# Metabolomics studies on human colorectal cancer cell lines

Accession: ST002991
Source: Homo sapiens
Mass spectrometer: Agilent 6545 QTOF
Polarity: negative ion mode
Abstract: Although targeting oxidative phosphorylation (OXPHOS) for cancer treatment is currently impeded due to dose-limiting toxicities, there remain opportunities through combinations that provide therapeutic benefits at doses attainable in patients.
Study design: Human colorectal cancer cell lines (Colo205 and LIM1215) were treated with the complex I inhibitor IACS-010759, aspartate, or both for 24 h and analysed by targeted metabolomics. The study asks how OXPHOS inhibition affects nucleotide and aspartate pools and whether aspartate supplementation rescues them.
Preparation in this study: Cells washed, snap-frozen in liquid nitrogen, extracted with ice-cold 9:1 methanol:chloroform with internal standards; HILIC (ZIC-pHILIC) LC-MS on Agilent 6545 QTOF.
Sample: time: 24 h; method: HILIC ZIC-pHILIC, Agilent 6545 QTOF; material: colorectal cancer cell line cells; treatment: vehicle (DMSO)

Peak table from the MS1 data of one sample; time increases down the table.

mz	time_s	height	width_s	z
693.971	392	1.9e3	7	-
804.574	393	2.2e3	83	-
352.097	394	7.5e3	7	-
760.513	396	2.1e3	49	-
874.667	396	2.3e3	72	-
416.088	397	7.0e3	122	-
284.267	398	2.7e3	72	-
764.555	398	2.7e3	33	-
469.944	399	3.0e3	685	-
544.992	399	2.9e3	5	-
199.007	399	2.4e3	47	-
250.976	400	2.9e3	20	-
603.987	400	2.8e3	10	-
250.979	400	2.7e3	5	-
599.156	400	2.3e3	82	-
435.104	401	7.6e3	6	-
141.924	401	3.3e3	139	-
743.541	401	2.5e3	95	-
746.511	401	2.3e3	108	-
95.981	401	1.8e3	4	-
132.938	401	1.8e3	15	-
135.985	402	4.9e3	58	-
364.893	403	2.6e3	51	-
418.100	404	3.2e3	6	-
444.997	405	3.6e3	5	-
331.001	405	2.6e3	78	-
255.252	406	5.0e3	69	-
115.921	406	2.8e3	55	-
132.923	407	3.3e3	66	-
498.979	407	3.2e3	10	-
434.125	407	2.5e3	6	-
283.283	409	6.0e3	55	-
998.015	409	2.1e3	55	-
436.109	409	2.1e3	18	-
108.020	411	2.3e3	43	-
189.031	411	2.1e3	28	-
606.849	411	2.8e3	70	-
394.998	413	4.1e3	68	-
293.196	413	3.3e3	5	-
1171.979	413	2.9e3	56	-
